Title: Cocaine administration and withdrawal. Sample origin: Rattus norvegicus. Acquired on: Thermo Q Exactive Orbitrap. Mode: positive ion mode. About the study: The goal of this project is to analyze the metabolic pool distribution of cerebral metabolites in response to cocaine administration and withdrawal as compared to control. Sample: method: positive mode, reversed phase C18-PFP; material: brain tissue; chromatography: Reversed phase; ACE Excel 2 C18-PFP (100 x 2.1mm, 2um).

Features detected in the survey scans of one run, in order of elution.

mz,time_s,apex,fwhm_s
530.7,156,3.7e4,3
216.2,156,3.4e4,5
291.2,156,3.2e4,2
531.6,156,1.4e5,3
399.0,156,1.2e5,2
523.8,156,8.0e4,4
566.1,156,3.5e4,4
213.1,156,3.1e4,5
432.4,157,5.5e4,2
648.0,157,4.1e4,6
400.9,157,4.1e4,2
158.2,157,3.8e4,2
947.6,157,1.2e5,2
607.4,157,6.8e4,3
486.1,157,6.2e4,3
712.5,157,5.4e4,5
908.8,157,5.1e4,3
242.4,157,4.4e4,2
209.1,157,4.1e4,7
763.2,157,3.6e4,2
333.1,157,3.4e4,2
717.6,157,5.8e4,4
414.0,157,5.4e4,2
663.5,157,5.0e4,2
400.0,158,1.2e5,3
312.3,158,3.8e4,2
401.2,158,1.3e5,2
311.2,158,4.9e4,2
327.2,158,4.1e4,2
725.3,158,3.9e4,2
415.0,158,3.1e4,2
514.8,158,3.0e4,2
195.9,159,1.3e5,8
295.1,159,1.0e5,2
720.1,159,6.2e4,2
900.3,159,4.4e4,3
349.3,159,4.2e4,3
775.5,159,3.4e4,3
690.8,159,8.8e4,2
725.0,159,6.1e4,2
775.1,159,4.0e4,2
527.2,159,3.8e4,3
581.6,159,3.3e4,4
620.4,159,3.2e4,3
587.4,159,3.2e4,2
921.1,159,3.2e4,3
872.5,159,3.1e4,4
871.9,159,3.1e4,3
520.3,159,3.0e4,4
580.0,159,7.4e4,2
852.8,159,6.2e4,3
224.1,159,4.4e4,4
715.6,159,3.4e4,3
754.1,159,3.2e4,2
526.5,160,1.0e5,3
375.2,160,4.1e4,2
351.4,160,3.6e4,2
718.5,160,3.1e4,2
709.6,160,3.1e4,6
757.0,160,6.2e4,3
523.1,160,4.8e4,3
529.5,160,3.3e4,1
680.7,160,3.0e4,3
403.2,161,4.5e4,2
766.2,161,3.5e4,2
273.1,161,3.4e4,3
404.2,161,3.2e4,2
488.7,161,1.4e5,3
502.5,161,8.4e4,6
752.0,161,4.9e4,4
563.8,161,1.4e5,1
651.0,161,8.9e4,3
250.4,161,3.0e4,4
751.4,162,7.9e4,3
854.8,162,4.9e4,4
693.3,162,4.4e4,1
449.5,162,3.9e4,2
357.1,162,3.8e4,3
644.5,162,3.7e4,3
460.6,162,3.6e4,2
674.2,162,3.4e4,2
636.0,162,3.9e4,1
588.1,162,8.3e4,3
367.1,162,6.5e4,3
345.8,162,6.1e4,2
911.8,162,4.9e4,2
524.1,162,4.6e4,10
230.3,162,4.5e4,2
722.6,162,3.9e4,2
887.4,162,3.8e4,4
415.3,162,3.2e4,2
385.4,162,3.2e4,3
638.4,162,3.1e4,3
409.6,162,3.1e4,2
892.1,163,1.1e5,3
243.1,163,9.1e4,3
880.3,163,8.3e4,2
347.9,163,8.1e4,2
350.8,163,7.9e4,3
231.2,163,7.6e4,3
156.2,163,6.7e4,2
384.1,163,4.5e4,2
863.7,163,4.1e4,4
769.7,163,3.8e4,5
183.1,163,3.8e4,37
794.7,163,3.4e4,3
619.0,163,3.3e4,4
857.4,163,3.2e4,2
232.5,163,3.2e4,2
330.0,163,3.1e4,4
614.0,163,3.0e4,2
470.1,163,3.0e4,2
288.6,163,7.8e4,2
330.9,163,6.2e4,2
760.6,163,4.4e4,3
313.1,163,3.9e4,4
333.1,163,3.5e4,2
577.5,163,3.2e4,5
931.5,164,1.1e5,3
100.2,164,5.1e4,24
855.9,164,4.9e4,4
288.2,164,4.8e4,2
704.7,164,4.6e4,2
597.9,164,4.5e4,4
939.8,164,4.3e4,4
529.1,164,4.2e4,3
289.2,164,3.9e4,6
900.4,164,3.6e4,3
260.0,164,3.5e4,2
876.9,164,3.2e4,5
647.9,164,7.0e4,4
184.1,164,4.8e4,7
466.4,164,4.2e4,4
883.2,164,3.3e4,9
543.3,164,1.3e5,3
692.9,164,1.1e5,2
947.5,164,1.1e5,3
536.9,164,6.8e4,1
716.2,164,6.5e4,3
672.1,164,6.4e4,2
706.3,164,6.0e4,2
658.5,164,5.7e4,3
691.1,164,5.4e4,4
152.2,164,5.1e4,4
892.6,164,5.0e4,3
864.9,164,4.7e4,3
709.9,164,4.6e4,3
696.9,164,4.4e4,4
700.5,164,4.3e4,2
884.7,164,4.2e4,3
573.5,164,4.0e4,2
739.0,164,3.9e4,2
527.9,164,3.8e4,3
723.8,164,3.7e4,2
822.7,164,3.6e4,6
519.4,164,3.6e4,2
532.8,164,3.6e4,3
702.1,164,3.5e4,9
726.9,164,3.3e4,5
725.7,164,3.0e4,3
560.1,165,7.5e4,4
865.7,165,5.6e4,3
407.3,165,5.4e4,2
681.1,165,4.8e4,7
527.1,165,3.9e4,2
570.5,165,3.7e4,3
735.9,165,3.3e4,3
562.5,165,3.3e4,3
464.3,165,3.2e4,2
671.5,165,7.0e4,3
660.4,165,6.5e4,4
709.3,165,6.1e4,4
677.6,165,5.7e4,3
947.1,165,5.2e4,3
749.0,165,4.4e4,3
691.9,165,4.1e4,2
552.6,165,3.7e4,3
555.3,165,3.5e4,3
990.4,165,3.5e4,3
834.4,165,3.2e4,6
677.1,166,1.1e5,3
815.1,166,1.0e5,2
874.4,166,9.9e4,4
662.2,166,6.9e4,2
561.9,166,6.7e4,4
660.0,166,5.8e4,4
435.1,166,5.7e4,5
837.1,166,5.6e4,5
733.6,166,4.6e4,3
928.6,166,4.2e4,4
687.6,166,3.4e4,3
956.1,166,3.1e4,4
673.6,166,3.0e4,3
495.6,166,1.3e5,3
149.1,166,9.2e4,12
840.8,166,7.6e4,2
955.6,166,4.6e4,2
518.5,166,4.5e4,3
653.1,166,4.4e4,5
496.4,166,3.9e4,4
